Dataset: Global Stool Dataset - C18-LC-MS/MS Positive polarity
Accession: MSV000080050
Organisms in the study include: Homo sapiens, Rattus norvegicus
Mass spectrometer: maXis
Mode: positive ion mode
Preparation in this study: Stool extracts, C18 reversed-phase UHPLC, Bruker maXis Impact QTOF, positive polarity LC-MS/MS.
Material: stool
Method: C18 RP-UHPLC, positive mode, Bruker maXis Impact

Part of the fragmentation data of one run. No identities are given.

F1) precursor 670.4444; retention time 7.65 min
tall (50-100%): 100.1130, 199.1462, 224.1666, 293.1565
medium (10-50%): 128.1087, 142.0883, 156.1034, 157.1001, 171.1515, 172.1353, 182.1186, 210.1509, 225.1708, 250.1134, 270.1838, 298.2157, 303.1389, 323.2348, 378.2116, 397.2834, 406.2029, 425.3161

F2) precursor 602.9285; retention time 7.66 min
tall (50-100%): 100.1127, 114.0924, 142.0877, 143.0866, 144.1031, 156.1080, 322.2142
medium (10-50%): 98.0979, 115.0891, 156.1427, 194.1098, 199.1445, 210.1478, 222.1494, 251.1768, 268.1674, 286.1488, 312.2277, 324.2336, 340.2244, 399.2694, 413.2855

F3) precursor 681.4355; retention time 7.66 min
tall (50-100%): 100.1137
medium (10-50%): 114.0886, 128.1071, 142.0935, 167.0920, 171.1478, 199.0224, 199.1452, 200.1541, 210.1510, 224.1668, 270.1862, 293.1493, 355.2358, 397.2908, 425.3107, 527.2896, 561.3317, 583.4075, 663.3656, 674.4407, 681.4401

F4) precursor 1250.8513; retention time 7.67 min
tall (50-100%): 142.0876, 228.1239, 1250.8469
medium (10-50%): 100.0413, 100.1099, 114.0939, 196.1713, 199.1457, 210.1125, 229.1358, 295.1936, 312.2353, 313.2194, 413.2752, 425.3179, 441.3143, 510.3736, 511.3500, 556.3704, 709.4791, 1232.8419, 1233.8425

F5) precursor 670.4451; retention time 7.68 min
tall (50-100%): 100.1133, 199.1463, 224.1671, 270.1835, 293.1558, 425.3178
medium (10-50%): 114.0929, 128.1082, 142.0875, 156.1035, 171.1507, 172.1350, 250.1130, 257.1895, 284.2003, 298.2168, 303.1394, 354.2798, 378.2084, 397.2870, 406.2061, 613.9056

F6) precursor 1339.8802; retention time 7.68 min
tall (50-100%): 1339.8806
medium (10-50%): 100.1125, 114.0912, 142.0876, 156.1027, 199.1456, 224.1660, 270.1847, 298.2152, 368.2917, 397.2847, 398.2866, 425.3155, 426.3210, 510.3706, 524.3887, 637.4702, 1321.8583
short (0-10%): 511.3751, 567.3904, 694.4921, 1322.8674

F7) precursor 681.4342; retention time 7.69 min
tall (50-100%): 100.1127, 224.1656
medium (10-50%): 100.0393, 114.0867, 128.1089, 142.0854, 156.1020, 157.0981, 162.1140, 173.1322, 199.1431, 210.1509, 286.1450, 287.1486, 293.1584, 358.7407, 373.2740, 397.2857, 561.3303, 561.3511, 624.8974, 674.4337

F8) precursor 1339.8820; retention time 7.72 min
tall (50-100%): 1339.8809
medium (10-50%): 114.0919, 142.0876, 156.1036, 199.1458, 224.1668, 270.1836, 298.2153, 397.2849, 425.3159, 510.3713, 524.3859, 637.4707, 694.4941
short (0-10%): 100.1126, 241.1944, 284.1988, 354.2785, 398.2875, 511.3743, 1226.7977, 1321.8712

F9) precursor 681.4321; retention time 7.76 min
tall (50-100%): 100.1130, 224.1648
medium (10-50%): 114.0889, 142.0882, 156.1010, 157.0967, 199.1476, 210.1496, 225.1663, 250.1137, 270.1851, 293.1534, 298.2134, 355.2702, 378.2138, 397.2817, 425.3120, 500.3260, 561.3367, 625.8908, 674.4338, 681.4333

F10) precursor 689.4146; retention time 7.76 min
tall (50-100%): 224.1666, 564.8640, 565.3635, 628.9040, 689.4139
medium (10-50%): 100.1117, 210.1503, 301.1530, 302.1344, 355.2677, 357.2825, 488.3153, 508.8347, 550.8604, 565.8589, 580.3522, 629.4018, 629.8996, 636.8864, 637.3729, 659.4153, 680.4125

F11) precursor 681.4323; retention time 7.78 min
tall (50-100%): 100.1121, 224.1664
medium (10-50%): 101.1141, 114.0962, 142.0871, 156.1028, 182.1208, 199.1429, 225.1649, 250.1112, 270.1836, 293.1508, 298.2143, 303.1425, 397.2775, 422.2782, 425.3193, 457.8039, 497.7869, 500.3301, 556.8712, 681.4386

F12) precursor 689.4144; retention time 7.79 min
tall (50-100%): 210.1497, 224.1649, 564.8683, 565.3630, 628.9001, 629.4050, 629.9152, 689.4158
medium (10-50%): 165.1592, 211.1546, 225.1671, 279.1427, 323.2419, 488.3116, 550.8596, 553.8162, 565.8616, 646.3950, 658.8922, 659.3959, 680.4011, 681.3878

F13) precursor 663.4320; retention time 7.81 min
tall (50-100%): 100.1124, 128.1094, 142.0878, 156.1006, 171.1483, 199.1468, 224.1636, 397.2791
medium (10-50%): 158.1139, 198.1470, 210.1484, 227.1739, 270.1811, 279.1408, 298.2124, 301.1732, 354.2691, 364.1856, 392.1895, 411.2976, 425.3142, 528.8521

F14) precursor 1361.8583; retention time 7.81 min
tall (50-100%): 1361.8644
short (0-10%): 129.1085, 159.0924, 224.1681, 239.1787, 299.1352, 399.2671, 425.3784, 443.3654, 467.8960, 475.1852, 599.2190, 671.4430, 690.8708, 691.4666, 700.5020, 716.3898, 935.7171, 1117.4978, 1180.3746, 1341.9080, 1343.8273

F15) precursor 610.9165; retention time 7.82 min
tall (50-100%): 100.1109, 142.0872, 199.1450, 210.1489, 270.1835
medium (10-50%): 100.0391, 114.0910, 128.1070, 144.1017, 154.1211, 156.1375, 157.1016, 172.1320, 199.1814, 213.1262, 239.1772, 241.1963, 269.1888, 282.1758, 284.1924, 323.2273, 340.2177

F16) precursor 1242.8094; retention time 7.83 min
tall (50-100%): 1242.8154
short (0-10%): 130.0838, 143.0775, 154.0953, 156.1303, 210.1507, 212.1524, 224.1592, 286.1465, 349.2318, 369.2962, 413.2774, 792.4743, 873.3727, 931.4110, 1110.7899, 1211.4930, 1220.8558, 1222.8214, 1222.8745, 1238.8009, 1240.8063

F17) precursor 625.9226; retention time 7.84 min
tall (50-100%): 100.1125, 144.1026, 156.1028, 172.1345, 199.1439, 257.1882, 623.0336, 624.0376
medium (10-50%): 100.0393, 128.1080, 142.0855, 154.1214, 157.0977, 160.0971, 171.1479, 197.1307, 215.1391, 243.1680, 284.1960, 298.2113, 541.0084, 622.0367

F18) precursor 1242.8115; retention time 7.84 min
tall (50-100%): 1242.8049
short (0-10%): 115.0941, 142.0882, 145.1053, 199.1018, 210.1508, 238.1312, 298.2157, 367.3526, 408.2570, 410.2596, 448.2836, 569.2637, 591.5885, 630.4062, 703.1442, 733.8430, 839.5688, 1221.8290, 1222.8281, 1222.8813, 1240.7899

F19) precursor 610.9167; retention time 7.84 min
tall (50-100%): 100.1123, 114.0915, 142.0878, 144.1027, 156.1375, 199.1429, 210.1467
medium (10-50%): 100.0415, 143.0831, 154.1232, 157.1005, 157.1373, 171.1517, 222.1473, 224.1658, 228.1223, 239.1774, 243.1651, 269.1843, 270.1807, 284.1948, 285.1859

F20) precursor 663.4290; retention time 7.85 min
tall (50-100%): 100.1136, 156.0993, 199.1470, 224.1652, 270.1810, 279.1360, 364.1908, 397.2791, 426.3234
medium (10-50%): 114.0901, 142.0856, 171.1488, 210.1468, 250.1138, 253.1590, 323.2292, 340.2569, 350.1785, 354.2777, 392.1862, 402.1727, 425.3188

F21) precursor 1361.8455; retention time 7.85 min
tall (50-100%): 1361.8464
short (0-10%): 59.9948, 175.1452, 185.2166, 339.1528, 430.3156, 477.2025, 573.2355, 577.3112, 685.8214, 689.3971, 809.0379, 874.2996, 888.4239, 945.1577, 1074.3699, 1110.4303, 1112.7590, 1242.8319, 1253.1475, 1331.1071, 1355.3883

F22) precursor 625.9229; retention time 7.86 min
tall (50-100%): 199.1431, 623.0358
medium (10-50%): 100.0395, 100.1116, 128.1078, 142.0852, 144.1009, 154.1217, 156.0996, 157.0954, 170.1176, 172.1343, 210.1455, 228.1232, 239.1749, 240.1581, 257.1868, 270.1807, 298.2104, 413.2757, 622.0315, 624.0391

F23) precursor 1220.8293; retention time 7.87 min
tall (50-100%): 142.0860, 210.1491, 1220.8397
medium (10-50%): 114.0922, 154.1238, 194.1184, 199.1425, 213.1283, 222.1514, 228.1248, 298.2154, 411.2823, 425.3017, 427.3055, 689.9301, 695.4720, 696.4794, 822.5723, 980.6608, 1107.7328, 1202.8143, 1218.8309

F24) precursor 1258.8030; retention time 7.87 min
tall (50-100%): 1256.8074, 1258.8019
medium (10-50%): 1255.8108
short (0-10%): 129.1082, 142.0850, 204.1000, 229.1231, 241.1343, 283.2448, 416.1749, 515.1226, 604.1523, 629.8901, 645.3977, 688.1188, 701.4899, 821.1081, 1154.0775, 1220.7931, 1240.8632, 1254.7916, 1257.0266

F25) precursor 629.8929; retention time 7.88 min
tall (50-100%): 156.1042, 199.1466, 629.8908
medium (10-50%): 98.0962, 100.0379, 100.1102, 143.0784, 144.1013, 184.1305, 186.1162, 197.1014, 197.1272, 210.1461, 215.1373, 227.1717, 284.1937, 298.2124, 565.8510, 566.3536, 573.8317, 620.9018, 621.3698

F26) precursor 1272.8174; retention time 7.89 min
tall (50-100%): 1272.8206
medium (10-50%): 1270.8059
short (0-10%): 114.0896, 138.0528, 162.1047, 186.0938, 230.1304, 314.2139, 425.3089, 526.3711, 637.4100, 657.2953, 1233.8048, 1233.8551, 1234.8428, 1250.8025, 1250.8479, 1251.8430, 1252.8290, 1253.8485, 1268.8126, 1269.8182

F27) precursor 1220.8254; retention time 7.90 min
tall (50-100%): 142.0863, 1220.8231
medium (10-50%): 171.1498, 199.1407, 210.1141, 210.1489, 228.1187, 241.1918, 312.2303, 313.2254, 356.2181, 425.3158, 426.3226, 508.3563, 680.4947, 709.4872, 752.5372, 1202.7838, 1202.8141, 1202.8264, 1203.8191, 1218.8297

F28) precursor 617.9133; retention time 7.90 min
tall (50-100%): 100.1127, 156.1009, 199.1443, 298.2112, 540.0081
medium (10-50%): 100.0384, 114.0923, 142.0862, 144.1004, 154.1234, 157.0993, 171.1495, 188.1313, 210.1482, 224.1628, 239.1753, 240.1577, 323.2316, 413.2712, 425.3113, 477.9860, 493.1936

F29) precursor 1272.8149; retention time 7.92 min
tall (50-100%): 1272.8176
medium (10-50%): 1270.8068
short (0-10%): 114.0867, 199.1496, 256.7536, 269.1718, 286.2058, 426.3269, 545.2670, 631.4013, 689.4188, 1129.7135, 1233.8202, 1234.8440, 1242.8694, 1251.8450, 1252.8448, 1253.8547, 1254.9071, 1268.7775, 1269.7622, 1269.8018

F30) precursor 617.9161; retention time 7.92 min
tall (50-100%): 100.1130, 142.0869, 157.1001, 199.1447, 284.1932, 323.2342, 477.9897, 540.0051
medium (10-50%): 100.0401, 128.1071, 144.1030, 154.1220, 156.1019, 171.1511, 182.1130, 210.1476, 240.1587, 298.2163, 425.3067, 455.9888, 475.9961, 558.0142

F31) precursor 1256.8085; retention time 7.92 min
tall (50-100%): 1256.8114
medium (10-50%): 1235.8220, 1254.8079
short (0-10%): 114.0860, 142.0879, 156.0999, 199.1462, 210.1490, 228.1206, 230.1257, 269.1886, 441.3028, 484.3054, 631.4144, 637.3718, 637.8917, 643.9045, 1234.8009, 1236.8157, 1237.8501, 1238.8662, 1253.8417

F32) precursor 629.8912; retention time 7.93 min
tall (50-100%): 199.1426, 565.8568, 629.8870
medium (10-50%): 98.0991, 107.0898, 133.0916, 170.1157, 171.1465, 172.1325, 182.1172, 210.1514, 212.1622, 225.1871, 242.1065, 257.1884, 272.1620, 355.2365, 566.3497, 574.3401, 615.8796, 620.8948, 621.9003

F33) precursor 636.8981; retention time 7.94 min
tall (50-100%): 635.3919, 636.8978
medium (10-50%): 100.1117, 128.1091, 156.1010, 172.1313, 177.1644, 199.1447, 201.1608, 210.1477, 227.1777, 240.1579, 284.1981, 337.1887, 367.1836, 495.8042, 559.3611, 572.8657, 573.3668, 573.8542, 574.8671, 628.8925

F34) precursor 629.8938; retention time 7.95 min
tall (50-100%): 620.8914, 629.8882
medium (10-50%): 100.1129, 154.1241, 157.0958, 158.0985, 171.1455, 172.1281, 197.1323, 199.1440, 210.1489, 217.1632, 225.1769, 226.1099, 288.1222, 425.3129, 551.8626, 564.8550, 565.8395, 566.3430, 573.8419, 621.3798

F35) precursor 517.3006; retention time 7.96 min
tall (50-100%): 319.1337, 517.3005
medium (10-50%): 119.0843, 161.0961, 165.0891, 221.1239, 221.1712, 243.2078, 245.1909, 252.0358, 261.1286, 320.1443, 459.3047, 460.2971, 499.2845, 515.3072, 515.3687
short (0-10%): 172.1194, 231.1821, 237.1400, 271.0766, 282.2044

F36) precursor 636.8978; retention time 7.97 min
tall (50-100%): 100.1095, 210.1467, 572.8588, 636.8932
medium (10-50%): 100.0359, 141.0163, 156.1053, 170.1146, 186.1132, 188.1305, 203.1801, 215.1709, 217.1932, 224.1621, 229.1996, 257.1834, 354.2026, 413.2021, 496.3115, 573.3671, 627.8914, 629.4130

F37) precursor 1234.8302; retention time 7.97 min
tall (50-100%): 142.0865, 210.1465, 1234.8322
medium (10-50%): 100.0398, 199.1441, 210.1128, 211.1533, 213.1234, 227.1750, 228.1204, 241.1883, 298.2137, 323.2296, 425.3133, 475.1714, 653.4656, 707.4803, 1216.8243, 1217.8239, 1218.8131, 1220.8193, 1221.8365

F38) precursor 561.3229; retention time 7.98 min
tall (50-100%): 561.3271
medium (10-50%): 145.1024, 363.1609, 559.3367
short (0-10%): 112.0760, 116.0745, 122.0253, 133.0845, 135.0831, 148.0092, 159.0814, 239.1159, 287.0972, 337.2334, 338.2515, 339.2209, 379.6603, 431.2215, 474.1827, 475.1971, 503.3118, 545.3378

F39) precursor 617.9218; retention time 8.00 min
tall (50-100%): 100.0387, 100.1124, 128.1067, 144.1011, 154.1210, 156.1012, 171.1488, 199.1427, 239.1748, 298.2120, 425.3109
medium (10-50%): 114.0898, 142.0863, 157.0970, 172.1319, 210.1486, 224.1638, 240.1596, 270.1786, 323.2329, 540.0110, 558.0195

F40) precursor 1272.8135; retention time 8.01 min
tall (50-100%): 1270.7987, 1272.8141
short (0-10%): 142.0896, 198.1121, 210.1159, 224.1619, 424.2288, 475.1919, 476.1731, 654.4769, 693.4764, 958.5473, 1100.7167, 1128.7303, 1201.0406, 1234.8149, 1250.8269, 1251.8649, 1252.8530, 1255.7985, 1268.7583, 1269.8080

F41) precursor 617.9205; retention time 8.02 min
tall (50-100%): 100.1118, 142.0853, 199.1431
medium (10-50%): 100.0393, 128.1053, 144.1005, 154.1227, 156.1005, 157.0973, 171.1491, 210.1476, 215.1381, 224.1622, 239.1742, 240.1579, 270.1811, 284.1954, 285.1799, 298.2126, 323.2298, 425.3127, 540.0056

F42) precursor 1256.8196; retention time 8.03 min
tall (50-100%): 1256.8179
medium (10-50%): 1254.8110
short (0-10%): 100.0382, 142.0858, 143.0910, 177.0594, 199.1462, 298.2171, 425.3229, 629.8779, 636.8947, 637.3909, 637.9018, 705.4592, 1217.8401, 1218.8262, 1234.8508, 1235.8331, 1236.8362, 1237.8401, 1238.8480, 1253.8386

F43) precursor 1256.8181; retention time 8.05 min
tall (50-100%): 1256.8185
short (0-10%): 114.0921, 142.0856, 143.0869, 199.1448, 211.1538, 228.1262, 270.1848, 324.2148, 413.2759, 425.3171, 636.8921, 637.4042, 637.8937, 1219.8480, 1234.8307, 1235.8442, 1236.8447, 1237.8566, 1252.8326, 1254.8069, 1254.9165

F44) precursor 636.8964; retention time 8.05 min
tall (50-100%): 572.8530, 636.8938
medium (10-50%): 98.0946, 100.1097, 151.0768, 210.1494, 240.1593, 253.1536, 573.3547, 627.8759, 628.3976
short (0-10%): 114.0901, 175.0746, 215.1338, 224.1601, 273.1803, 461.2479, 558.8562, 573.8568, 575.8593, 633.3915, 635.3893

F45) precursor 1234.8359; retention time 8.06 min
tall (50-100%): 142.0856, 425.3112, 1234.8308
medium (10-50%): 100.0384, 114.0905, 196.1687, 199.1423, 210.1497, 228.1204, 241.1909, 298.2103, 312.2228, 323.2340, 426.3134, 567.3873, 653.4566, 691.4716, 709.4833, 710.4837, 1216.8259, 1217.8329, 1218.8231

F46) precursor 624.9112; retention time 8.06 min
tall (50-100%): 622.0289
medium (10-50%): 100.0387, 100.1117, 128.1053, 144.1004, 156.1012, 157.0970, 171.1471, 199.1443, 224.1636, 253.1533, 281.1461, 298.2118, 425.3076, 540.0046, 623.0310
short (0-10%): 142.0853, 186.1119, 188.1269, 284.1957, 323.2291, 558.0095

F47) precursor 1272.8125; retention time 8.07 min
tall (50-100%): 1270.7970, 1272.8137
short (0-10%): 142.0826, 186.0499, 324.2298, 426.2986, 452.2800, 475.1704, 636.9087, 644.8949, 645.8735, 653.4146, 1130.6709, 1233.7987, 1250.8175, 1251.8408, 1252.8435, 1253.8743, 1256.7927, 1269.8203, 1270.6178, 1270.9872

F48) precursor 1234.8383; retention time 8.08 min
tall (50-100%): 142.0857, 228.1222, 425.3136, 1234.8403
medium (10-50%): 100.0375, 114.0917, 171.1481, 196.1693, 199.1422, 210.1111, 210.1472, 224.1662, 240.1583, 241.1917, 298.2129, 312.2281, 323.2318, 691.4797, 709.4875, 1216.8248, 1217.8363, 1220.8148

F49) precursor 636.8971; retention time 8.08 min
tall (50-100%): 572.8530, 636.8971
medium (10-50%): 100.1123, 210.1479, 224.1641, 558.8585, 573.3521, 573.8584, 628.3953
short (0-10%): 114.0884, 144.0989, 168.1015, 171.1479, 182.1186, 222.1501, 240.1593, 253.1546, 331.6944, 496.8165, 559.3508, 627.8905, 628.8954

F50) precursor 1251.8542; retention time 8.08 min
tall (50-100%): 142.0861, 425.3115, 1234.8344, 1235.8429, 1249.8281
medium (10-50%): 114.0921, 199.1447, 210.1485, 228.1229, 242.1022, 244.1173, 298.2108, 323.2300, 352.1876, 653.4617, 705.4524, 1216.8173, 1232.8241, 1233.8226, 1236.8427, 1248.8256, 1251.8450

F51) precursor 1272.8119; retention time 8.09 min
tall (50-100%): 1270.7994, 1272.8151
short (0-10%): 93.0596, 142.0876, 224.1729, 342.1600, 425.3048, 475.2402, 481.3135, 645.8948, 1129.7367, 1198.4185, 1232.7816, 1234.8087, 1246.6991, 1250.8390, 1251.8347, 1252.8403, 1254.8174, 1256.8796, 1268.8094, 1270.5077

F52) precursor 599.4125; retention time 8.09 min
tall (50-100%): 162.0550, 208.0601, 355.2597
medium (10-50%): 100.1140, 133.0995, 163.0568, 190.0491, 209.0618, 356.2654
short (0-10%): 144.0410, 145.1007, 157.1288, 172.1309, 191.0550, 199.1430, 209.1353, 245.1525, 247.1683, 303.9903, 397.2888, 413.2269, 596.3159

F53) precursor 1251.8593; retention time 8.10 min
tall (50-100%): 142.0866, 1234.8485, 1235.8470
medium (10-50%): 100.0390, 114.0917, 199.1446, 210.1133, 210.1499, 228.1230, 241.1898, 298.2119, 312.2269, 323.2317, 425.3122, 636.8965, 705.4593, 1216.8322, 1232.8286, 1236.8555, 1248.8243, 1249.8276, 1251.8434

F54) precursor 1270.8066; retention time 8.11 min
tall (50-100%): 1270.8051
medium (10-50%): 1250.8375, 1251.8364
short (0-10%): 114.0947, 142.0852, 199.1421, 210.1493, 215.1375, 226.1038, 241.1940, 298.2156, 312.2297, 425.3101, 540.3842, 643.8760, 645.3708, 1232.8240, 1233.8276, 1234.8599, 1249.8442, 1252.8334, 1268.7944

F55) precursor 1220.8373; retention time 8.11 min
tall (50-100%): 199.1455, 224.1651, 439.3270, 1218.8485, 1220.8281
medium (10-50%): 100.1122, 114.0895, 128.1082, 142.0867, 156.1027, 210.1500, 228.1243, 298.2111, 312.2293, 322.2093, 323.2321, 326.2450, 425.3129, 426.3177, 440.3257, 1201.8374, 1202.8185

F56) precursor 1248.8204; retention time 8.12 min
tall (50-100%): 142.0862, 425.3134, 1234.8374, 1235.8446, 1248.8290
medium (10-50%): 114.0908, 156.1018, 199.1437, 210.1120, 228.1243, 241.1916, 242.1022, 298.2125, 323.2368, 653.4547, 705.4516, 1216.8285, 1232.8213, 1236.8444, 1243.8082, 1244.8214, 1245.8263

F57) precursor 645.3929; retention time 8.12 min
tall (50-100%): 100.1138, 210.1477, 572.8519, 573.3600, 580.8435, 643.8927, 645.3947
medium (10-50%): 182.1158, 221.1588, 224.1664, 240.1599, 289.1565, 353.2013, 354.1888, 461.2593, 494.8087, 509.3074, 559.3623, 581.3546, 635.8819, 636.3837, 637.8956

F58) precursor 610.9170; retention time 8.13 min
tall (50-100%): 100.1123, 199.1441
medium (10-50%): 100.0390, 114.0909, 128.1073, 142.0858, 144.1008, 156.1014, 156.1388, 157.0977, 171.1494, 172.1329, 210.1486, 224.1650, 227.1767, 243.1685, 257.1846, 270.1820, 298.2110, 323.2331, 326.2458, 425.3127

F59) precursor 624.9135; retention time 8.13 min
tall (50-100%): 622.0303
medium (10-50%): 100.1123, 128.1056, 171.1485, 186.1131, 199.1433, 240.1567, 298.2115, 425.3101, 540.0047, 623.0321
short (0-10%): 100.0395, 114.0915, 142.0857, 143.0811, 156.1021, 157.0975, 182.1166, 210.1493, 253.1534, 281.1487, 393.9690

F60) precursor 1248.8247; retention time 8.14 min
tall (50-100%): 142.0859, 210.1490, 425.3128, 1234.8469, 1235.8417, 1248.8163
medium (10-50%): 100.0389, 114.0912, 199.1462, 241.1899, 242.1009, 244.1157, 298.2133, 312.2282, 629.8944, 630.3825, 710.4813, 1216.8271, 1236.8669, 1243.8075, 1244.8197, 1245.8225

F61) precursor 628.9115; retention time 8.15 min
tall (50-100%): 100.1117, 171.1489, 199.1443, 298.2112
medium (10-50%): 98.0962, 100.0393, 128.1084, 142.0865, 144.1011, 156.1014, 172.1350, 182.1170, 188.1298, 210.1476, 224.1644, 227.1749, 239.1755, 240.1611, 253.1564, 323.2315, 425.3088, 426.3136

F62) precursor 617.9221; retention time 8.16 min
tall (50-100%): 100.1120, 154.1223, 156.1011, 196.0965, 199.1428
medium (10-50%): 100.0387, 114.0913, 128.1064, 142.0850, 144.1011, 157.0982, 171.1484, 172.1333, 182.1167, 210.1484, 224.1641, 239.1748, 270.1813, 284.1963, 298.2118, 323.2321, 425.3112

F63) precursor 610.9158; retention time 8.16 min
tall (50-100%): 100.1117, 156.1021, 172.1329, 199.1434
medium (10-50%): 100.0399, 114.0898, 128.1067, 142.0855, 144.1009, 156.1365, 157.0984, 210.1486, 222.1484, 224.1657, 243.1719, 257.1828, 270.1810, 298.2125, 323.2296, 413.2736, 425.3086, 526.3548
